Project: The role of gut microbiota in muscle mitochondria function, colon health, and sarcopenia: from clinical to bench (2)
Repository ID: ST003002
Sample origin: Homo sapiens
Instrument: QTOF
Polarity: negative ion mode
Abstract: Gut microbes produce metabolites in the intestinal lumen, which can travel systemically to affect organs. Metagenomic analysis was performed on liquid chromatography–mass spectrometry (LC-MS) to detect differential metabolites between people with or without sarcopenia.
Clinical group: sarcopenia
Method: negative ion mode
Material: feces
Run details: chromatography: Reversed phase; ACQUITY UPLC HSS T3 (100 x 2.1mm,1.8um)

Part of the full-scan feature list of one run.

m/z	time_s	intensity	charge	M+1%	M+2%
373.092	330	5.8e2	-	-	-
570.100	330	4.9e2	-	-	-
353.033	330	4.7e2	-	-	-
530.129	330	4.2e2	-	-	-
756.351	331	1.3e3	1	40	-
200.002	331	1.2e3	-	-	-
487.266	331	7.8e2	-	-	-
174.997	331	1.8e3	-	-	-
413.077	331	1.0e3	-	-	-
118.030	331	8.9e2	-	-	-
435.058	331	6.1e2	-	-	-
388.819	331	4.0e2	-	-	-
386.822	331	3.9e2	-	-	-
307.075	332	8.7e2	-	-	-
512.918	332	6.6e2	-	-	-
545.277	332	4.1e2	-	-	-
408.038	332	3.1e2	-	-	-
505.326	332	1.0e3	-	-	-
510.922	332	5.6e2	-	-	-
701.169	332	5.3e2	-	-	-
386.057	332	4.1e2	-	-	-
432.240	332	4.0e2	-	-	-
164.836	333	1.3e3	-	-	-
224.827	334	4.5e2	-	-	-
191.035	334	4.0e2	-	-	-
1036.992	334	3.4e2	-	-	-
519.342	334	7.2e2	-	-	-
178.834	334	6.4e2	-	-	-
520.326	334	4.7e2	-	-	-
535.337	335	1.5e3	1	31	-
201.834	335	1.0e3	-	-	-
203.832	335	6.4e2	-	-	-
327.217	335	6.2e2	-	-	-
197.904	335	5.5e2	-	-	-
379.212	335	3.7e2	-	-	-
201.149	335	3.5e2	-	-	-
514.265	335	2.9e2	-	-	-
467.264	335	8.0e2	-	-	-
125.874	335	4.9e2	-	-	-
170.885	335	3.6e2	-	-	-
257.176	335	2.7e2	-	-	-
220.846	336	6.1e2	-	-	-
201.025	336	5.0e2	-	-	-
253.827	336	4.0e2	-	-	-
981.013	336	2.6e2	-	-	-
215.129	337	1.8e3	-	-	-
192.958	337	8.2e2	-	-	-
59.015	337	7.2e2	-	-	-
316.134	337	4.2e2	-	-	-
119.947	337	3.7e2	-	-	-
385.168	337	3.2e2	-	-	-
520.909	337	2.6e2	-	-	-
195.933	337	6.8e2	-	-	-
198.907	337	5.5e2	-	-	-
211.946	337	5.2e2	-	-	-
259.816	338	1.7e3	-	-	-
222.835	338	3.7e2	-	-	-
222.952	338	9.5e2	-	-	-
172.994	338	9.3e2	-	-	-
456.168	338	5.5e2	-	-	-
551.392	338	4.1e2	-	-	-
367.209	338	4.0e2	-	-	-
467.300	339	9.9e2	-	-	-
127.113	339	7.4e2	-	-	-
444.179	339	4.7e2	-	-	-
427.178	339	4.1e2	-	-	-
445.254	339	2.8e2	-	-	-
430.225	339	9.9e2	-	-	-
129.092	340	1.0e3	-	-	-
403.248	340	9.5e2	-	-	-
403.267	340	9.1e2	-	-	-
245.895	340	3.5e2	-	-	-
423.275	340	8.4e2	-	-	-
210.950	340	5.3e2	-	-	-
166.866	340	3.4e2	-	-	-
363.942	340	3.1e2	-	-	-
185.118	341	1.1e3	-	-	-
199.134	341	6.2e2	-	-	-
273.170	341	5.7e2	-	-	-
243.160	341	4.0e2	-	-	-
158.847	341	3.8e2	-	-	-
222.831	341	4.6e2	-	-	-
241.144	341	3.7e2	-	-	-
188.137	341	3.2e2	-	-	-
110.984	341	2.5e2	-	-	-
243.899	342	8.4e2	-	-	-
269.045	342	8.3e2	-	-	-
177.845	342	4.3e2	-	-	-
364.937	343	2.6e2	-	-	-
493.260	343	1.2e3	-	-	-
467.236	343	9.2e2	-	-	-
528.234	343	5.7e2	-	-	-
103.977	343	3.5e2	-	-	-
211.000	343	2.5e2	-	-	-
571.120	344	1.4e3	-	-	-
572.115	344	1.3e3	-	-	-
409.189	344	8.2e2	-	-	-
550.185	344	7.0e2	1	35	-
536.140	344	3.2e2	-	-	-
530.259	344	1.5e3	1	32	-
467.263	344	1.2e3	-	-	-
958.474	344	3.6e2	-	-	-
521.322	345	1.1e3	-	-	-
853.521	345	7.7e2	-	-	-
567.298	345	7.6e2	-	-	-
521.233	345	4.2e2	-	-	-
635.307	345	2.9e2	-	-	-
868.476	345	6.6e2	1	57	-
446.195	345	6.5e2	-	-	-
589.190	345	3.8e2	-	-	-
521.271	346	1.6e3	-	-	-
895.518	346	4.0e2	-	-	-
528.277	346	3.5e2	-	-	-
529.282	346	3.5e2	-	-	-
538.320	346	8.2e2	1	41	-
283.119	346	6.0e2	-	-	-
555.240	346	5.2e2	-	-	-
393.194	346	4.9e2	-	-	-
136.892	346	3.5e2	-	-	-
489.203	346	3.0e2	-	-	-
916.506	347	6.9e2	-	-	-
571.217	347	5.2e2	-	-	-
573.118	347	4.8e2	-	-	-
879.525	347	3.2e2	-	-	-
527.228	347	1.5e3	-	-	-
569.122	347	1.1e3	-	-	-
315.134	347	7.3e2	-	-	-
835.531	347	6.8e2	-	-	-
951.477	347	4.2e2	-	-	-
503.266	348	7.7e2	-	-	-
489.282	348	7.3e2	-	-	-
466.242	348	6.2e2	-	-	-
526.248	348	3.3e2	-	-	-
366.072	348	5.4e2	-	-	-
522.306	349	1.7e3	1	36	-
193.816	349	4.9e2	-	-	-
504.332	349	4.9e2	-	-	-
177.845	349	3.4e2	-	-	-
281.248	349	3.0e2	-	-	-
465.284	349	1.4e3	1	28	-
241.144	349	3.1e2	-	-	-
129.092	350	9.0e2	-	-	-
621.298	350	4.0e2	-	-	-
271.060	350	7.5e2	-	-	-
506.311	350	7.3e2	-	-	-
634.288	350	5.6e2	-	-	-
429.194	350	5.1e2	-	-	-
531.298	351	1.4e3	1	31	-
360.108	351	6.8e2	-	-	-
498.287	351	4.5e2	-	-	-
201.025	351	3.4e2	-	-	-
268.953	351	3.2e2	-	-	-
143.108	351	3.1e2	-	-	-
262.621	351	2.9e2	-	-	-
283.154	351	4.4e2	-	-	-
490.241	352	1.2e3	1	25	-
553.223	352	3.9e2	-	-	-
449.289	352	1.5e3	1	36	-
855.560	352	6.3e2	-	-	-
525.212	352	6.0e2	-	-	-
569.203	352	4.1e2	-	-	-
583.293	352	3.6e2	-	-	-
534.135	352	3.3e2	-	-	-
548.170	352	3.3e2	-	-	-
393.195	352	2.9e2	-	-	-
243.158	352	2.6e2	-	-	-
530.128	353	1.2e3	-	-	-
365.209	353	1.1e3	-	-	-
532.131	353	8.6e2	-	-	-
463.222	353	7.4e2	-	-	-
569.314	353	8.3e2	1	40	-
454.096	353	4.1e2	-	-	-
895.518	353	3.8e2	-	-	-
456.093	353	3.2e2	-	-	-
367.206	354	3.4e2	-	-	-
401.087	354	3.4e2	-	-	-
593.403	354	3.1e2	-	-	-
222.829	354	3.7e2	-	-	-
568.325	355	6.0e2	-	-	-
467.264	355	4.2e2	-	-	-
571.323	355	3.8e2	-	-	-
257.175	355	3.2e2	-	-	-
641.272	356	4.0e2	-	-	-
256.822	356	3.6e2	-	-	-
605.296	356	1.7e3	1	45	-
492.331	356	9.4e2	-	-	-
668.291	356	4.0e2	-	-	-
219.799	356	3.1e2	-	-	-
414.230	357	3.0e2	-	-	-
313.995	357	2.7e2	-	-	-
981.016	357	2.6e2	-	-	-
164.837	357	1.3e3	-	-	-
178.834	357	6.2e2	-	-	-
203.832	357	5.0e2	-	-	-
158.847	357	4.0e2	-	-	-
223.840	358	6.5e2	-	-	-
525.305	358	5.0e2	-	-	-
194.955	358	2.9e2	-	-	-
685.359	358	2.8e2	-	-	-
243.899	358	9.5e2	-	-	-
509.310	358	6.0e2	-	-	-
167.144	358	4.4e2	-	-	-
209.154	359	5.2e2	-	-	-
222.832	359	3.7e2	-	-	-
397.168	359	3.5e2	-	-	-
119.947	359	3.2e2	-	-	-
253.827	359	3.1e2	-	-	-
301.201	359	1.3e3	-	-	-
413.199	359	8.5e2	-	-	-
125.874	359	3.0e2	-	-	-
166.866	359	2.9e2	-	-	-
194.928	360	7.8e2	-	-	-
141.017	360	6.7e2	-	-	-
224.826	360	3.5e2	-	-	-
259.816	360	1.6e3	-	-	-
201.834	360	7.9e2	-	-	-
245.895	360	4.4e2	-	-	-
241.145	360	2.9e2	-	-	-
136.891	360	2.9e2	-	-	-
464.301	361	1.7e3	1	34	-
151.040	361	7.0e2	-	-	-
220.845	361	4.6e2	-	-	-
299.112	361	3.9e2	-	-	-
195.933	361	8.1e2	-	-	-
210.949	362	5.8e2	-	-	-
211.947	362	5.6e2	-	-	-
431.136	362	4.2e2	-	-	-
127.113	362	3.2e2	-	-	-
397.205	362	2.9e2	-	-	-
478.315	363	4.6e2	-	-	-
527.266	363	3.2e2	-	-	-
201.025	363	4.2e2	-	-	-
511.301	364	1.3e3	-	-	-
546.275	364	3.6e2	-	-	-
241.793	364	3.3e2	-	-	-
227.129	364	2.4e2	-	-	-
467.300	364	6.6e2	-	-	-
415.215	365	5.1e2	-	-	-
331.138	365	4.6e2	-	-	-
217.850	365	4.5e2	-	-	-
311.998	365	3.6e2	-	-	-
484.236	365	3.4e2	-	-	-
529.282	365	2.5e2	-	-	-
417.320	366	4.6e2	-	-	-
442.279	366	3.9e2	-	-	-
158.846	366	3.4e2	-	-	-
590.113	366	7.4e2	-	-	-
563.215	366	6.9e2	-	-	-
305.175	366	6.5e2	-	-	-
549.352	366	6.3e2	-	-	-
495.331	366	5.5e2	-	-	-
592.110	366	4.9e2	-	-	-
628.086	366	4.8e2	-	-	-
115.077	366	3.7e2	-	-	-
173.013	366	3.5e2	-	-	-
489.237	366	3.2e2	-	-	-
550.223	367	9.2e2	-	-	-
566.189	367	7.2e2	-	-	-
937.494	367	6.8e2	1	58	-
188.137	367	6.6e2	-	-	-
626.089	367	5.6e2	-	-	-
585.196	367	4.8e2	-	-	-
371.189	367	8.3e2	-	-	-
419.920	367	6.0e2	-	-	-
243.160	367	3.3e2	-	-	-
417.923	368	6.0e2	-	-	-
287.222	368	5.2e2	-	-	-
315.127	368	5.0e2	-	-	-
110.984	368	3.1e2	-	-	-
547.293	369	4.3e2	-	-	-
520.326	369	4.2e2	-	-	-
397.168	369	4.0e2	-	-	-
569.209	370	8.6e2	-	-	-
572.186	370	5.9e2	-	-	-
529.198	370	5.3e2	-	-	-
965.469	370	1.4e3	1	48	17
572.115	370	1.2e3	-	-	-
943.487	370	9.6e2	1	55	-
527.229	370	6.5e2	-	-	-
635.178	370	3.8e2	-	-	-
550.185	370	3.3e2	-	-	-
505.254	370	2.9e2	-	-	-
532.143	371	1.4e3	1	23	54
492.256	371	9.6e2	-	-	-
591.190	371	6.1e2	-	-	-
489.281	371	6.0e2	-	-	-
837.546	371	5.7e2	-	-	-
571.216	371	3.9e2	-	-	-
552.306	371	3.8e2	-	-	-
415.179	371	3.8e2	-	-	-
503.266	371	3.7e2	-	-	-
316.134	371	7.9e2	-	-	-
518.312	371	6.9e2	-	-	-
201.802	372	1.0e3	-	-	-
565.271	372	2.9e2	-	-	-
486.269	372	5.5e2	-	-	-
423.275	373	1.0e3	-	-	-
429.193	373	6.9e2	-	-	-
514.264	373	3.5e2	-	-	-
451.268	373	1.3e3	-	-	-
459.251	373	4.9e2	-	-	-
520.907	373	3.2e2	-	-	-
355.080	374	5.0e2	-	-	-
213.149	374	4.6e2	-	-	-
249.015	374	1.4e3	-	-	-
159.045	374	8.1e2	-	-	-
204.030	374	6.6e2	-	-	-
393.266	374	5.9e2	-	-	-
554.322	374	3.4e2	-	-	-
220.845	374	3.3e2	-	-	-
119.947	375	3.5e2	-	-	-
222.842	375	3.0e2	-	-	-
219.799	375	2.7e2	-	-	-
467.300	375	1.0e3	-	-	-
515.267	375	8.4e2	-	-	-
211.946	375	5.8e2	-	-	-
201.025	375	4.2e2	-	-	-
359.076	375	3.7e2	-	-	-
485.218	375	3.4e2	-	-	-
198.907	376	4.9e2	-	-	-
357.098	376	3.8e2	-	-	-
222.952	376	9.4e2	-	-	-
248.097	376	5.9e2	-	-	-
209.155	376	3.4e2	-	-	-
217.850	376	3.2e2	-	-	-
258.819	376	3.1e2	-	-	-
222.830	377	4.0e2	-	-	-
241.793	377	3.9e2	-	-	-
110.984	377	2.7e2	-	-	-
371.116	378	9.5e2	-	-	-
183.102	378	7.2e2	-	-	-
569.201	378	6.0e2	-	-	-
548.168	378	5.7e2	-	-	-
139.112	378	4.9e2	-	-	-
342.174	378	4.9e2	-	-	-
850.623	378	4.5e2	-	-	-
243.790	378	3.4e2	-	-	-
530.128	378	1.7e3	1	30	69
570.099	378	1.1e3	-	-	-
554.346	378	1.0e3	-	-	-
555.342	378	4.8e2	-	-	-
587.174	378	4.3e2	-	-	-
877.508	378	4.1e2	-	-	-
983.990	378	3.6e2	-	-	-
505.189	379	1.8e3	-	-	-
525.212	379	1.3e3	1	38	-
506.346	379	1.2e3	1	35	-
912.476	379	8.9e2	1	47	-
875.494	379	4.7e2	-	-	-
103.977	379	4.5e2	-	-	-
519.256	379	4.4e2	-	-	-
503.240	379	4.0e2	-	-	-
115.921	379	3.3e2	-	-	-
553.224	379	4.9e2	-	-	-
529.282	379	3.5e2	-	-	-
947.447	379	3.4e2	-	-	-
477.284	380	1.5e3	1	28	-
415.215	380	1.2e3	-	-	-
841.580	380	1.2e3	1	49	-
176.837	380	6.6e2	-	-	-
442.133	380	4.5e2	-	-	-
479.195	380	2.9e2	-	-	-
498.305	380	9.1e2	-	-	-
505.327	380	7.8e2	-	-	-
519.341	380	6.1e2	-	-	-
495.330	380	5.3e2	-	-	-
487.264	381	1.0e3	-	-	-
415.143	381	9.9e2	-	-	-
329.233	381	3.3e2	-	-	-
566.226	381	3.9e2	-	-	-
570.341	382	1.3e3	1	45	-
373.168	382	6.0e2	-	-	-
501.250	382	5.2e2	-	-	-
224.827	382	3.9e2	-	-	-
173.013	382	3.7e2	-	-	-
366.173	382	8.1e2	-	-	-
941.508	382	6.5e2	-	-	-
955.968	382	5.0e2	-	-	-
158.847	382	2.7e2	-	-	-
466.243	383	9.2e2	-	-	-
524.340	383	5.0e2	-	-	-
463.305	384	7.6e2	-	-	-
449.253	384	6.7e2	-	-	-
439.225	384	1.0e3	-	-	-
241.144	384	4.5e2	-	-	-
114.934	384	2.9e2	-	-	-
166.866	384	2.8e2	-	-	-
255.159	384	2.8e2	-	-	-
192.958	385	8.4e2	-	-	-
467.297	385	6.4e2	-	-	-
223.170	385	5.3e2	-	-	-
513.287	385	4.0e2	-	-	-
253.827	385	3.7e2	-	-	-
179.840	385	2.7e2	-	-	-
201.834	385	8.0e2	-	-	-
327.217	385	5.0e2	-	-	-
141.128	386	8.4e2	-	-	-
463.269	386	5.0e2	-	-	-
511.236	386	4.7e2	-	-	-
220.845	386	4.1e2	-	-	-
